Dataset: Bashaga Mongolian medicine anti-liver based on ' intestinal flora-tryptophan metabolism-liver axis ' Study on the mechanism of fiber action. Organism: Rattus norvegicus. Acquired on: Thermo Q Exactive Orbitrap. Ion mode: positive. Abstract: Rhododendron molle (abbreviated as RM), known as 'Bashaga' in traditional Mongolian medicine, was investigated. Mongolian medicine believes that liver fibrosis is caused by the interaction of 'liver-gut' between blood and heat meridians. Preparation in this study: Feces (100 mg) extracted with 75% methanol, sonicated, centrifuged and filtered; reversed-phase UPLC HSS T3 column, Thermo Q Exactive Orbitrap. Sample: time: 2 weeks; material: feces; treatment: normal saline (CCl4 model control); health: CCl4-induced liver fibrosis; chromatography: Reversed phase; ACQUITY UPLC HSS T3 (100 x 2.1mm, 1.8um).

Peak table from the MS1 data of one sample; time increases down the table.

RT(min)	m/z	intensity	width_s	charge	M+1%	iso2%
2.63	285.1448	9.1e5	17	-	-	-
2.63	204.1236	9.0e5	13	-	-	-
2.63	324.1813	8.2e5	8	-	-	-
2.63	268.1296	8.0e5	15	-	-	-
2.63	256.1183	7.6e5	17	-	-	-
2.63	114.9646	7.2e5	49	-	-	-
2.63	169.0975	7.1e5	11	-	-	-
2.63	282.1452	6.4e5	11	-	-	-
2.63	154.0865	6.4e5	11	-	-	-
2.63	181.1338	5.6e5	13	-	-	-
2.63	270.1454	4.4e5	25	-	-	-
2.63	288.1923	4.2e5	21	-	-	-
2.63	327.1555	4.2e5	23	-	-	-
2.63	266.1390	3.9e5	17	-	-	-
2.63	324.1446	3.7e5	13	-	-	-
2.63	173.1289	3.6e5	19	-	-	-
2.63	249.1236	3.4e5	24	-	-	-
2.63	346.1978	3.2e5	30	-	-	-
2.63	302.1717	3.0e5	13	-	-	-
2.63	324.1558	2.5e5	24	-	-	-
2.66	231.1458	6.3e5	19	-	-	-
2.70	295.1293	6.8e5	19	-	-	-
2.70	279.1343	6.2e5	15	-	-	-
2.70	200.0922	5.9e5	19	-	-	-
2.70	479.1883	3.0e5	13	-	-	-
2.70	248.1139	2.8e5	8	-	-	-
2.73	336.1557	1.6e6	11	1	19	-
2.73	148.1124	1.4e6	11	-	-	-
2.73	511.2923	1.4e6	11	-	-	-
2.73	260.1609	7.5e5	11	-	-	-
2.73	149.0601	6.2e5	9	-	-	-
2.73	252.1233	5.8e5	19	-	-	-
2.73	142.1230	5.2e5	15	-	-	-
2.73	101.0603	5.1e5	9	-	-	-
2.73	221.0924	4.8e5	11	-	-	-
2.73	206.1180	4.8e5	9	-	-	-
2.73	493.2816	4.4e5	11	-	-	-
2.73	355.1507	4.4e5	17	-	-	-
2.73	301.1762	4.4e5	13	-	-	-
2.73	304.1659	4.4e5	11	-	-	-
2.73	293.1499	4.1e5	21	-	-	-
2.73	254.1499	4.1e5	25	-	-	-
2.73	195.0657	4.0e5	32	-	-	-
2.73	323.1607	3.8e5	19	-	-	-
2.73	360.2136	3.1e5	24	-	-	-
2.73	282.1817	2.9e5	26	-	-	-
2.73	220.1089	2.8e5	11	-	-	-
2.73	294.1341	1.7e5	15	-	-	-
2.73	113.9600	1.6e5	22	-	-	-
2.77	237.1237	2.0e6	11	-	-	-
2.77	175.1233	1.8e6	9	-	-	-
2.77	283.1656	1.8e6	11	-	-	-
2.77	233.1499	1.4e6	11	-	-	-
2.77	311.1606	1.3e6	15	-	-	-
2.77	322.9966	1.2e6	9	-	-	-
2.77	265.1551	1.1e6	32	-	-	-
2.77	202.1078	1.1e6	9	-	-	-
2.77	189.1237	9.4e5	11	-	-	-
2.77	110.5222	8.6e5	13	-	-	-
2.77	184.0973	8.0e5	13	-	-	-
2.77	219.1132	6.9e5	13	-	-	-
2.77	250.1439	6.2e5	9	-	-	-
2.77	314.2079	6.0e5	13	-	-	-
2.77	236.1282	5.6e5	13	-	-	-
2.77	218.0928	5.1e5	13	-	-	-
2.77	348.1560	5.1e5	11	-	-	-
2.77	140.0709	4.7e5	32	-	-	-
2.77	362.2079	4.7e5	11	-	-	-
2.77	295.2022	4.6e5	9	-	-	-
2.77	228.0692	4.4e5	9	-	-	-
2.77	292.1298	3.6e5	15	-	-	-
2.77	244.1185	3.5e5	30	-	-	-
2.77	242.1503	3.5e5	21	-	-	-
2.77	235.1445	3.4e5	21	-	-	-
2.77	318.1454	2.2e5	11	-	-	-
2.77	228.1236	2.0e5	15	-	-	-
2.77	155.0706	1.9e5	13	-	-	-
2.77	358.1976	1.9e5	24	-	-	-
2.80	237.1601	2.0e6	19	1	16	-
2.80	281.1865	1.6e6	9	-	-	-
2.80	351.2760	1.6e6	9	-	-	-
2.80	499.3288	1.0e6	9	-	-	-
2.80	304.1871	8.3e5	11	-	-	-
2.80	218.1392	7.5e5	13	-	-	-
2.80	277.1761	7.1e5	9	-	-	-
2.80	291.1555	5.8e5	11	-	-	-
2.80	178.9910	5.7e5	89	-	-	-
2.80	130.0656	5.6e5	11	-	-	-
2.80	284.1497	5.1e5	13	-	-	-
2.80	339.1921	4.6e5	11	-	-	-
2.80	325.1511	4.5e5	9	-	-	-
2.80	290.1717	4.1e5	9	-	-	-
2.80	239.1492	3.8e5	6	-	-	-
2.80	186.1130	3.6e5	9	-	-	-
2.80	216.1236	3.6e5	19	-	-	-
2.80	198.1129	3.4e5	24	-	-	-
2.80	336.2287	3.1e5	9	-	-	-
2.80	370.1142	2.9e5	13	-	-	-
2.80	183.0768	2.8e5	9	-	-	-
2.80	348.1925	2.8e5	11	-	-	-
2.80	296.1974	2.7e5	13	-	-	-
2.80	320.1612	2.5e5	19	-	-	-
2.80	248.1397	2.4e5	9	-	-	-
2.80	222.1493	2.3e5	15	-	-	-
2.80	199.1809	1.9e5	28	-	-	-
2.80	215.0919	1.9e5	9	-	-	-
2.84	191.0707	1.8e6	9	-	-	-
2.84	171.9933	1.5e6	62	-	-	-
2.84	240.1235	1.2e6	9	-	-	-
2.84	319.1517	1.0e6	11	-	-	-
2.84	146.1179	9.9e5	11	-	-	-
2.84	206.0453	9.5e5	11	-	-	-
2.84	199.9757	6.3e5	36	-	-	-
2.84	346.1156	5.5e5	6	-	-	-
2.84	200.0559	4.8e5	11	-	-	-
2.84	207.0769	4.5e5	6	-	-	-
2.84	264.1599	2.6e5	11	-	-	-
2.84	357.2133	2.2e5	11	-	-	-
2.87	305.1712	1.7e6	9	-	-	-
2.87	319.1658	9.5e5	11	-	-	-
2.87	150.0554	7.9e5	11	-	-	-
2.87	245.1613	7.7e5	13	-	-	-
2.87	324.2176	5.1e5	11	-	-	-
2.87	287.1605	4.0e5	32	-	-	-
2.87	285.1812	3.7e5	9	-	-	-
2.87	344.1822	3.2e5	28	-	-	-
2.87	398.1925	3.1e5	9	-	-	-
2.87	183.1020	2.9e5	19	-	-	-
2.87	367.1515	2.9e5	17	-	-	-
2.87	291.1343	2.7e5	28	-	-	-
2.87	174.9538	2.4e5	30	-	-	-
2.87	111.5220	1.8e5	13	-	-	-
2.87	108.0814	1.8e5	9	-	-	-
2.87	368.2186	1.8e5	11	-	-	-
2.91	165.9833	1.6e6	64	-	-	-
2.91	190.1343	1.4e6	9	-	-	-
2.91	385.1764	1.4e6	9	-	-	-
2.91	297.1814	8.3e5	11	-	-	-
2.91	172.9567	7.4e5	51	-	-	-
2.91	285.1086	6.0e5	6	-	-	-
2.91	337.1401	3.4e5	28	-	-	-
2.91	328.1870	3.3e5	36	-	-	-
2.91	311.1972	3.3e5	11	-	-	-
2.91	328.2235	3.2e5	13	-	-	-
2.91	132.0812	3.1e5	9	-	-	-
2.91	303.1343	2.4e5	17	-	-	-
2.91	332.1608	2.1e5	13	-	-	-
2.91	344.1456	2.0e5	9	-	-	-
2.95	234.1242	1.6e6	9	-	-	-
2.95	180.1023	1.4e6	13	-	-	-
2.95	309.1813	1.2e6	11	-	-	-
2.95	134.0968	1.0e6	9	-	-	-
2.95	335.1606	8.3e5	9	-	-	-
2.95	307.1769	8.2e5	9	-	-	-
2.95	249.1602	6.4e5	13	-	-	-
2.95	155.9909	6.3e5	55	-	-	-
2.95	337.1875	4.6e5	9	-	-	-
2.95	273.1811	4.5e5	11	-	-	-
2.95	277.1187	4.2e5	19	-	-	-
2.95	457.1971	3.6e5	21	-	-	-
2.95	112.9673	3.4e5	70	-	-	-
2.95	307.1660	2.8e5	24	-	-	-
2.95	351.1559	2.6e5	17	-	-	-
2.95	111.5223	2.4e5	15	-	-	-
2.95	316.1875	2.3e5	11	-	-	-
2.95	181.9780	1.9e5	13	-	-	-
2.98	155.9939	1.3e6	60	-	-	-
2.98	263.1392	8.5e5	15	-	-	-
2.98	321.1449	4.8e5	15	-	-	-
2.98	229.2028	4.3e5	15	-	-	-
2.98	506.1927	3.3e5	8	-	-	-
2.98	166.9834	2.6e5	34	-	-	-
2.98	211.0969	2.0e5	11	-	-	-
2.98	154.9840	1.8e5	13	-	-	-
3.02	377.1460	1.2e6	11	-	-	-
3.02	286.1442	9.4e5	8	-	-	-
3.02	247.1080	8.3e5	8	-	-	-
3.02	349.1762	6.3e5	11	-	-	-
3.02	346.1764	3.9e5	11	-	-	-
3.02	333.1813	3.9e5	8	-	-	-
3.02	571.3473	3.1e5	17	-	-	-
3.02	333.1453	3.0e5	19	-	-	-
3.02	458.2658	2.9e5	9	-	-	-
3.02	285.0987	2.3e5	19	-	-	-
3.05	442.2705	1.7e6	8	1	31	-
3.05	164.0709	1.5e6	8	-	-	-
3.05	302.1967	1.3e6	6	-	-	-
3.05	493.2816	1.3e6	8	-	-	-
3.05	240.1233	1.1e6	11	-	-	-
3.05	315.1666	8.3e5	6	-	-	-
3.05	239.1393	8.1e5	11	-	-	-
3.05	365.1744	7.8e5	11	-	-	-
3.05	107.0735	7.5e5	6	-	-	-
3.05	285.1237	6.6e5	11	-	-	-
3.05	165.0550	5.8e5	8	-	-	-
3.05	355.2231	5.7e5	11	-	-	-
3.05	427.2807	4.9e5	25	-	-	-
3.05	498.2813	4.7e5	11	-	-	-
3.05	166.9910	4.6e5	66	-	-	-
3.05	305.1501	4.2e5	15	-	-	-
3.05	247.1445	4.2e5	17	-	-	-
3.05	184.0285	4.1e5	8	-	-	-
3.05	211.1696	3.9e5	15	-	-	-
3.05	105.0705	3.6e5	8	-	-	-
3.05	301.1196	3.5e5	8	-	-	-
3.05	308.2434	3.1e5	8	-	-	-
3.05	359.2291	2.8e5	13	-	-	-
3.05	334.1766	2.1e5	15	-	-	-
3.09	114.0918	1.9e6	11	-	-	-
3.09	344.0334	1.4e6	8	-	-	-
3.09	161.0124	1.3e6	8	-	-	-
3.09	148.0395	1.2e6	8	-	-	-
3.09	158.0967	1.2e6	13	-	-	-
3.09	211.1443	1.1e6	8	-	-	-
3.09	161.0474	1.1e6	8	-	-	-
3.09	577.2341	1.1e6	6	-	-	-
3.09	438.2389	1.0e6	6	-	-	-
3.09	472.2811	1.0e6	8	-	-	-
3.09	349.0121	9.5e5	8	-	-	-
3.09	308.1319	8.9e5	8	-	-	-
3.09	429.2965	8.5e5	17	-	-	-
3.09	173.5395	8.4e5	8	-	-	-
3.09	214.0866	8.0e5	6	-	-	-
3.09	343.0252	7.9e5	8	-	-	-
3.09	234.1339	7.4e5	6	-	-	-
3.09	313.1625	7.4e5	8	-	-	-
3.09	268.1661	6.9e5	11	-	-	-
3.09	202.0866	6.3e5	15	-	-	-
3.09	289.1186	6.2e5	8	-	-	-
3.09	116.0500	6.0e5	8	-	-	-
3.09	311.1468	6.0e5	8	-	-	-
3.09	283.2017	5.9e5	17	-	-	-
3.09	207.0531	5.5e5	8	-	-	-
3.09	342.2027	5.4e5	8	-	-	-
3.09	251.1756	5.2e5	8	-	-	-
3.09	248.1646	5.1e5	6	-	-	-
3.09	302.2077	4.8e5	15	-	-	-
3.09	322.2017	4.7e5	11	-	-	-
3.09	259.1656	4.3e5	11	-	-	-
3.09	332.2183	3.3e5	15	-	-	-
3.09	261.1238	3.1e5	24	-	-	-
3.09	433.3277	2.8e5	28	-	-	-
3.09	445.2914	2.3e5	15	-	-	-
3.09	193.0336	2.2e5	8	-	-	-
3.09	167.9822	2.2e5	40	-	-	-
3.09	260.1495	2.0e5	15	-	-	-
3.09	129.0544	1.8e5	19	-	-	-
3.09	434.2577	1.8e5	17	-	-	-
3.09	213.1599	1.7e5	13	-	-	-
3.12	520.2818	1.6e6	9	-	-	-
3.12	279.1705	1.5e6	13	-	-	-
3.12	110.5222	1.4e6	28	-	-	-
3.12	207.1383	8.9e5	11	-	-	-
3.12	225.1487	8.1e5	15	-	-	-
3.12	459.2129	7.3e5	13	-	-	-
3.12	518.8911	7.3e5	9	-	-	-
3.12	381.1905	4.0e5	11	-	-	-
3.12	130.1522	3.5e5	9	-	-	-
3.12	289.1550	3.3e5	15	-	-	-
3.12	234.1491	3.3e5	15	-	-	-
3.16	375.1920	7.0e5	11	-	-	-
3.16	274.1078	5.4e5	8	-	-	-
3.16	346.2629	3.3e5	9	-	-	-
3.16	252.1233	3.3e5	8	-	-	-
3.16	380.2179	3.1e5	8	-	-	-
3.20	222.0765	7.4e5	11	-	-	-
3.20	243.1231	6.9e5	8	-	-	-
3.20	283.1158	3.6e5	15	-	-	-
3.20	178.0501	3.5e5	30	-	-	-
3.20	336.1919	3.3e5	21	-	-	-
3.20	519.2819	3.2e5	8	-	-	-
3.23	253.1801	1.9e6	8	-	-	-
3.23	267.1207	1.7e6	11	-	-	-
3.23	282.1340	1.5e6	8	-	-	-
3.23	181.1226	1.4e6	11	-	-	-
3.23	177.1278	1.2e6	6	-	-	-
3.23	251.1644	1.2e6	13	-	-	-
3.23	553.3390	9.2e5	6	-	-	-
3.23	145.1015	8.8e5	34	-	-	-
3.23	149.0964	7.9e5	8	-	-	-
3.23	149.1328	7.8e5	8	-	-	-
3.23	392.2185	7.5e5	8	-	-	-
3.23	245.1387	6.5e5	6	-	-	-
3.23	131.0858	6.4e5	38	-	-	-
3.23	637.2863	6.0e5	10	-	-	-
3.23	409.2703	4.5e5	17	-	-	-
3.23	482.2864	4.3e5	15	-	-	-
3.23	173.1329	4.2e5	51	-	-	-
3.23	269.1371	3.7e5	8	-	-	-
3.23	347.1131	3.6e5	6	-	-	-
3.23	147.0807	3.0e5	41	-	-	-
3.23	412.2891	2.9e5	23	-	-	-
3.23	268.1547	2.6e5	15	-	-	-
3.23	366.2375	2.5e5	23	-	-	-
3.23	137.9877	2.4e5	11	-	-	-
3.27	437.1707	2.0e6	8	-	-	-
3.27	462.2888	1.6e6	8	-	-	-
3.27	144.1749	1.4e6	11	-	-	-
3.27	577.3349	1.1e6	8	-	-	-
3.27	150.0586	6.1e5	8	-	-	-
3.27	147.1171	5.9e5	36	-	-	-
3.27	107.0861	2.4e5	13	-	-	-
3.27	181.0498	2.2e5	13	-	-	-
3.27	353.2075	1.9e5	19	-	-	-
3.30	667.2985	4.6e5	13	-	-	-
3.33	484.3022	1.9e6	13	1	32	-
3.33	242.1541	1.7e6	8	-	-	-
3.33	133.1015	1.4e6	23	-	-	-
3.33	411.2857	1.2e6	30	-	-	-
3.33	324.0895	1.1e6	8	-	-	-
3.33	401.1598	1.1e6	11	-	-	-
3.33	328.0382	1.0e6	8	-	-	-
3.33	202.1229	9.6e5	8	-	-	-
3.33	407.7934	8.9e5	9	-	-	-
3.33	415.7753	8.7e5	9	-	-	-
3.33	466.2920	7.5e5	19	-	-	-
3.33	169.0763	6.8e5	11	-	-	-
3.33	260.2223	6.2e5	13	-	-	-
3.33	459.3454	5.9e5	15	-	-	-
3.33	167.9989	5.8e5	25	-	-	-
3.33	359.2334	5.8e5	11	-	-	-
3.33	165.0913	5.5e5	30	-	-	-
3.33	137.0964	4.9e5	41	-	-	-
3.33	256.1180	4.7e5	6	-	-	-
3.33	175.1121	4.7e5	40	-	-	-
3.33	250.1805	4.1e5	11	-	-	-
3.33	221.0811	3.2e5	19	-	-	-
3.33	117.0704	3.2e5	43	-	-	-
3.33	189.1277	3.0e5	49	-	-	-
3.33	163.1484	3.0e5	17	-	-	-
3.33	155.9875	2.7e5	47	-	-	-
3.33	237.0760	2.6e5	15	-	-	-
3.33	169.0499	2.6e5	13	-	-	-
3.33	312.1807	2.2e5	19	-	-	-
3.37	164.5229	1.6e6	11	-	-	-
3.37	340.5943	1.4e6	6	-	-	-
3.37	179.1069	1.3e6	9	-	-	-
3.37	225.1124	9.8e5	9	-	-	-
3.37	209.1539	8.3e5	13	-	-	-
3.37	429.1183	7.7e5	6	-	-	-
3.37	195.1747	7.0e5	11	-	-	-
3.37	223.1333	6.3e5	30	-	-	-
3.37	464.8367	6.0e5	9	-	-	-
3.37	207.1020	6.0e5	36	-	-	-
3.37	419.1702	5.9e5	11	-	-	-
3.37	566.9293	5.3e5	9	-	-	-
3.37	151.1121	4.9e5	19	-	-	-
3.37	161.0964	4.8e5	26	-	-	-
3.37	281.1752	4.4e5	36	-	-	-
3.37	227.1644	4.3e5	17	-	-	-
3.37	155.0705	3.5e5	28	-	-	-
3.37	283.1547	2.9e5	13	-	-	-
3.37	123.1172	2.7e5	30	-	-	-
3.37	439.3574	2.6e5	17	-	-	-
3.37	223.0969	2.3e5	30	-	-	-
3.41	164.0706	1.8e6	6	-	-	-
3.41	394.2803	1.8e6	11	-	-	-
3.41	159.1171	1.7e6	11	-	-	-
3.41	221.1539	1.2e6	37	-	-	-
3.41	205.1591	9.4e5	15	-	-	-
3.41	195.9938	9.0e5	11	-	-	-
3.41	119.0860	8.6e5	15	-	-	-
3.41	180.9901	6.7e5	19	-	-	-
3.41	379.3063	5.4e5	9	-	-	-
3.41	255.1594	5.2e5	32	-	-	-
3.41	470.2654	3.4e5	9	-	-	-
3.41	108.0234	2.7e5	32	-	-	-
3.41	191.1433	2.6e5	43	-	-	-
3.41	113.0173	2.4e5	19	-	-	-
3.41	195.1020	2.2e5	23	-	-	-
3.44	450.2968	1.4e6	11	-	-	-
3.44	341.1025	1.3e6	15	-	-	-
3.44	158.1907	1.1e6	9	-	-	-
3.44	390.2855	9.2e5	11	-	-	-
3.44	187.1485	8.0e5	21	-	-	-
3.44	231.1383	6.9e5	23	-	-	-
3.44	255.2111	6.6e5	11	-	-	-
3.44	346.2593	6.5e5	9	-	-	-
3.44	446.2945	6.3e5	9	-	-	-
3.44	241.1801	5.6e5	17	-	-	-
3.44	303.1707	4.9e5	15	-	-	-
3.44	532.2693	4.7e5	11	-	-	-
3.44	330.2643	4.6e5	21	-	-	-
3.44	193.0500	4.6e5	9	-	-	-
3.44	214.2169	4.0e5	13	-	-	-
3.44	193.1591	3.7e5	17	-	-	-
3.44	428.2655	3.0e5	9	-	-	-
3.44	271.0966	2.9e5	13	-	-	-
3.48	180.1022	1.9e6	19	-	-	-
3.48	175.0757	1.5e6	11	-	-	-
3.48	496.3043	1.2e6	11	-	-	-
3.48	306.2643	1.0e6	6	-	-	-
3.48	415.3174	9.9e5	24	1	27	-
3.48	331.1184	8.9e5	11	-	-	-
3.48	365.1958	6.6e5	15	-	-	-
3.48	326.1964	6.5e5	6	-	-	-
3.48	432.3327	6.2e5	9	-	-	-
3.48	385.2213	6.0e5	15	-	-	-
3.48	307.1907	5.7e5	30	-	-	-
3.48	253.1438	5.1e5	26	-	-	-
